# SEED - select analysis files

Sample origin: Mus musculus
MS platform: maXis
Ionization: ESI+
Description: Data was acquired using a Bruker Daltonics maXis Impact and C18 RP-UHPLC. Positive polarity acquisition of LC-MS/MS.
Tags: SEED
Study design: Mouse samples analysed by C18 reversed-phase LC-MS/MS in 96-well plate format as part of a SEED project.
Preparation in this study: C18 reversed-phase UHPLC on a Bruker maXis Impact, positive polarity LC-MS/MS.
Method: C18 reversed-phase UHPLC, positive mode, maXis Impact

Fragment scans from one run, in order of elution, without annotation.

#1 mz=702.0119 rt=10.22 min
> 50 %: 157.127 698.470 698.972 699.471
20–50 %: 117.093 215.171 226.958 681.996
5–20 %: 99.082 158.130 158.966 175.139 206.145 264.275 313.201 353.243 355.079 429.298 564.521 699.973

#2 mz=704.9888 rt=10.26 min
> 50 %: 704.994
5–20 %: 157.127 681.476
≤ 5 %: 99.083 216.930 226.952 299.068 355.080 429.295 429.343 430.341 681.979

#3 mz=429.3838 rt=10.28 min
> 50 %: 165.095 427.314
20–50 %: 163.116 177.097 205.125
5–20 %: 85.101 90.979 95.089 149.100 149.136 158.967 166.096 167.074 175.115 179.113 191.113 201.130 226.962 233.158 429.380
≤ 5 %: 109.105 137.098 176.086 219.146

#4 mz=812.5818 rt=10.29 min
> 50 %: 87.046
20–50 %: 203.133
5–20 %: 88.050 99.082 115.078 117.092 145.089 175.136 200.126 204.136 229.148 233.180 261.177 319.215 341.198 359.214 399.243 417.256 457.286 791.555 812.585
≤ 5 %: 81.033 262.183 475.305 533.340 649.428 810.107

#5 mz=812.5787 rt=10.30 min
> 50 %: 87.046
20–50 %: 203.133
5–20 %: 117.095 145.089 175.136 200.126 229.146 233.183 261.176 319.221 341.203 417.259 475.299 791.560 812.580
≤ 5 %: 88.049 99.084 101.098 115.078 157.129 258.164 359.212 399.242 533.343 649.432 707.479 765.516 792.066 792.565

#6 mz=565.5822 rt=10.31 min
> 50 %: 282.286 310.318
20–50 %: 283.290 299.314 311.324 327.346
5–20 %: 226.958 281.303 300.318 309.335 328.346 429.344 563.385 565.579
≤ 5 %: 90.979 158.968 284.294 430.345 447.310 562.341

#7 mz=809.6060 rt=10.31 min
> 50 %: 87.046
20–50 %: 203.132
5–20 %: 88.049 117.094 145.089 157.126 175.136 200.126 229.146 233.179 261.177 319.218 417.257 475.295 533.341 591.389 707.477
≤ 5 %: 81.032 99.081 115.078 204.132 226.956 258.167 341.203 359.204 457.287 649.425 765.512 791.558 805.553 806.561 807.539 808.064

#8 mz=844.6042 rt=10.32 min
> 50 %: 844.605
5–20 %: 87.046 186.130 447.305 505.349 563.393 621.438 679.480 814.550 815.056 841.946
≤ 5 %: 99.082 117.094 157.107 157.128 175.137 203.126 215.151 233.180 244.170 313.204 331.211 389.262 448.309 564.388 619.413 661.461 680.481 737.524 795.562 796.571 815.560 841.588 842.126

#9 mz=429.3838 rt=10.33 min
> 50 %: 165.095
20–50 %: 177.095 427.313
5–20 %: 90.980 135.085 149.100 163.116 165.061 166.100 178.098 191.112 201.134 205.128 219.143 429.382
≤ 5 %: 107.087 109.105 121.104 137.100 139.081 151.082 159.119 167.077 173.136 175.117 177.134 184.893 187.114 189.130 204.119 215.149 226.958 233.161 275.206 289.224 401.350

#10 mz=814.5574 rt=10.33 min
> 50 %: 814.558
20–50 %: 87.046
5–20 %: 203.133
≤ 5 %: 81.033 88.050 99.082 117.093 145.089 157.126 175.136 200.126 204.139 216.925 229.148 233.184 261.176 319.218 341.201 399.245 417.256 457.283 475.302 533.342 591.384 707.480 708.470 765.515 791.560 792.061 812.071 812.580

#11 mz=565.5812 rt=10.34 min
> 50 %: 282.286 310.319
20–50 %: 299.315 309.335 311.324
5–20 %: 158.968 226.956 281.304 283.289 300.314 327.345 328.348 429.347 563.390 565.587
≤ 5 %: 90.979 312.326 430.347 562.346 562.425 563.333

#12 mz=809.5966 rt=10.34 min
> 50 %: 87.046
20–50 %: 203.133
5–20 %: 81.033 88.049 99.084 117.093 145.090 157.125 175.138 200.126 204.135 229.148 233.179 261.176 319.217 341.200 417.250 475.306 533.346 591.380 765.510
≤ 5 %: 158.971 359.214 399.244 457.338 649.433 791.559 792.056 807.545

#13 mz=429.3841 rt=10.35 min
> 50 %: 165.095
20–50 %: 177.095 205.127
5–20 %: 135.084 137.099 149.100 163.116 166.099 175.116 191.111 219.144 427.313 429.384
≤ 5 %: 81.072 90.979 95.088 109.103 139.078 151.080 158.969 159.120 164.119 177.131 179.112 187.115 190.102 192.116 201.131 204.117 206.131 233.157 247.176 275.209 289.226 303.241 373.321

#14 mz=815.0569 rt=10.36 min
> 50 %: 815.060
20–50 %: 87.046
5–20 %: 203.134
≤ 5 %: 99.081 115.078 117.095 145.089 157.126 200.126 226.958 229.149 258.168 261.178 319.219 341.203 417.260 475.306 533.344 591.393 649.430 791.566 792.055 812.076 812.578 813.089

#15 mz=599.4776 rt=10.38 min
> 50 %: 321.246 599.478
20–50 %: 301.221
5–20 %: 90.979 115.088 158.968 175.039 226.957 302.222 322.251 597.412
≤ 5 %: 159.078 177.113 184.892 596.401 596.460

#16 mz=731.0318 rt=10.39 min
> 50 %: 157.126 727.488 727.993 728.496
20–50 %: 233.181
5–20 %: 87.046 90.980 99.083 115.077 117.092 158.127 175.137 206.145 215.171 226.957 353.236 429.290 705.003 710.523 711.507 727.895 728.938 729.001 729.497

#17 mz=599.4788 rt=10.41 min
> 50 %: 321.247 599.480
20–50 %: 301.220
5–20 %: 90.979 115.091 158.967 226.959 302.224 322.250 597.433
≤ 5 %: 352.294 353.294 596.897 597.527

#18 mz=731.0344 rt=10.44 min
> 50 %: 157.125 727.489 727.993
20–50 %: 226.957 728.491
5–20 %: 81.029 87.045 99.083 115.078 117.093 133.089 158.130 158.967 215.167 704.494 710.514 729.014 729.495

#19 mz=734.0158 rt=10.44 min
> 50 %: 734.012
5–20 %: 99.084 157.125 226.956 710.508
≤ 5 %: 87.046 158.133 158.975 206.141 215.171 371.249 429.287 689.485 711.016 731.500 732.182

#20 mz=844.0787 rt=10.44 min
> 50 %: 844.080
20–50 %: 87.046
5–20 %: 200.124 203.133 841.599
≤ 5 %: 117.094 145.091 157.128 175.137 204.135 226.955 229.148 258.169 261.180 319.215 359.210 399.239 417.255 429.292 591.386 649.426 707.475 814.558 841.094 841.264 841.934 842.106 842.266

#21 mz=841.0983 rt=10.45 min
> 50 %: 87.046
20–50 %: 203.132
5–20 %: 81.033 88.049 99.085 117.092 145.088 175.137 200.127 233.178 261.172 262.179 319.219 417.258 841.092
≤ 5 %: 157.127 204.134 215.174 216.926 226.957 229.150 316.218 341.199 399.246 457.297 533.336 707.460 821.042 823.562

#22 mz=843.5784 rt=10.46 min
> 50 %: 843.579
20–50 %: 87.046
5–20 %: 203.132 841.601
≤ 5 %: 81.033 88.047 145.090 157.124 200.126 204.131 229.149 258.173 261.176 287.190 319.219 341.203 399.250 417.262 475.300 533.350 649.434 765.517 766.526 821.085 841.102 841.923

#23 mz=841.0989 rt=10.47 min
> 50 %: 87.046
20–50 %: 203.133
5–20 %: 99.081 117.093 145.092 157.129 175.138 200.125 204.135 229.149 233.179 258.168 261.177 287.190 319.217 341.203 475.301 820.572 841.105
≤ 5 %: 87.021 88.051 255.163 262.179 291.222 359.218 417.250 418.264 457.297 707.469

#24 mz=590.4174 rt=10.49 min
> 50 %: 587.563
20–50 %: 588.564 590.414
5–20 %: 226.958 588.408 588.900
≤ 5 %: 90.978 107.970 117.092 158.969 216.931 218.924 284.821 389.259 438.294 447.304 505.349 588.513

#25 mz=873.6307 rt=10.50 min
> 50 %: 873.626
5–20 %: 87.045 117.093 157.127 215.150 389.262 447.300 505.350 679.474 737.513 843.573 844.074
≤ 5 %: 99.083 115.079 175.138 186.128 216.928 226.956 233.177 255.166 273.190 506.350 563.396 619.428 621.431 622.431 680.490 738.526 795.556 844.589 845.095 853.605 871.163 871.641

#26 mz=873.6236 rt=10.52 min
> 50 %: 873.625
5–20 %: 99.082 117.094 157.106 157.127 175.137 233.182 389.259 447.302 505.350 563.389 621.432 679.478 737.520 795.563 843.570 844.071
≤ 5 %: 87.047 115.077 159.138 186.128 215.149 226.955 235.166 273.197 309.283 564.392 622.437 680.494 738.539 796.554 844.589 853.609 854.621

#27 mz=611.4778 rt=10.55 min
> 50 %: 611.478
5–20 %: 333.246 472.356
≤ 5 %: 87.048 133.025 184.895 261.229 282.284 299.312 310.317 327.346 471.353 473.357 609.425 609.473 609.770

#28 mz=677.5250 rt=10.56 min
> 50 %: 677.524
5–20 %: 435.291 471.354 472.357 590.490 591.491 675.465 675.966
≤ 5 %: 128.034 216.926 417.281 436.295 443.352 611.483 659.509 675.529

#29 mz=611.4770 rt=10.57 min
> 50 %: 611.479
5–20 %: 282.286 310.317 472.356 609.430
≤ 5 %: 87.047 90.977 216.927 281.297 299.314 327.344 333.246 471.350 473.359 565.591 588.410 588.901 609.355 609.764

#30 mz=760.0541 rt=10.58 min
> 50 %: 157.126 756.514 757.014 757.515
20–50 %: 158.129 758.017
5–20 %: 87.046 99.082 117.093 158.968 175.138 215.170 226.956 233.181 429.288 471.352 497.370 727.490 739.523

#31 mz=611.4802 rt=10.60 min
> 50 %: 611.480
20–50 %: 609.763
5–20 %: 87.047 310.313 471.351 472.357 565.577 609.420
≤ 5 %: 282.285 283.294 299.316 311.323 566.582 588.400

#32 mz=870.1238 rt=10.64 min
> 50 %: 87.046
20–50 %: 200.128 203.132
5–20 %: 88.050 99.083 117.092 145.088 157.125 175.139 204.137 229.148 233.180 258.167 261.174 319.216 475.296 707.469 823.562 850.093 870.113
≤ 5 %: 226.957 359.210 417.251 429.286 457.294 603.447 649.430 786.040 824.571 868.151

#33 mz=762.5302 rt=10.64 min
> 50 %: 762.528
5–20 %: 99.083 157.125 177.123 226.959 578.516 744.183
≤ 5 %: 115.078 206.143 216.928 295.191 352.194 623.480 744.854

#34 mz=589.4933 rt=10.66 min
> 50 %: 589.494
20–50 %: 587.562
≤ 5 %: 90.980 158.969 216.928 218.925 226.957 434.285 574.447 576.445 587.320 587.433

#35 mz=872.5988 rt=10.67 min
> 50 %: 872.599
5–20 %: 87.045 200.125 203.132 870.618
≤ 5 %: 115.078 117.096 145.089 175.133 226.959 229.148 233.182 261.176 262.176 319.219 341.202 417.256 457.287 475.302 533.342 589.363 591.387 689.473 707.477 765.515 823.565 849.589 870.123

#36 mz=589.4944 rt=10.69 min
> 50 %: 587.561 589.491
20–50 %: 587.478
5–20 %: 216.927
≤ 5 %: 90.981 158.967 218.927 226.958 284.819 576.459 577.467 586.520

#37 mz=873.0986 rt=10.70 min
> 50 %: 873.100
20–50 %: 87.046
5–20 %: 200.126 203.132 870.623
≤ 5 %: 81.033 88.050 99.083 101.096 117.095 145.089 157.123 175.135 204.136 226.959 229.151 258.172 261.176 417.252 533.340 573.374 591.383 649.426 708.485 823.561 843.594 870.105 871.127 871.560

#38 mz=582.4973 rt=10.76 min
> 50 %: 582.497
≤ 5 %: 90.979 184.894 226.959 254.295 282.286 282.324 492.565

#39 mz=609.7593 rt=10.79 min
> 50 %: 609.760
5–20 %: 204.105 263.239 380.255 389.258 447.298 485.368 496.340
≤ 5 %: 87.047 99.083 133.027 139.115 157.125 216.923 233.177 281.254 282.282 310.322 337.171 351.237 371.247 409.266 448.295 467.314 467.820 505.348 563.377 607.421 607.479

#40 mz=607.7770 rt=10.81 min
> 50 %: 604.426 605.400
20–50 %: 87.045 123.122 157.107 158.964 216.929 263.242 282.281 308.300 310.317 331.216 380.260 389.255 438.296 447.305 467.314 485.370
5–20 %: 409.285
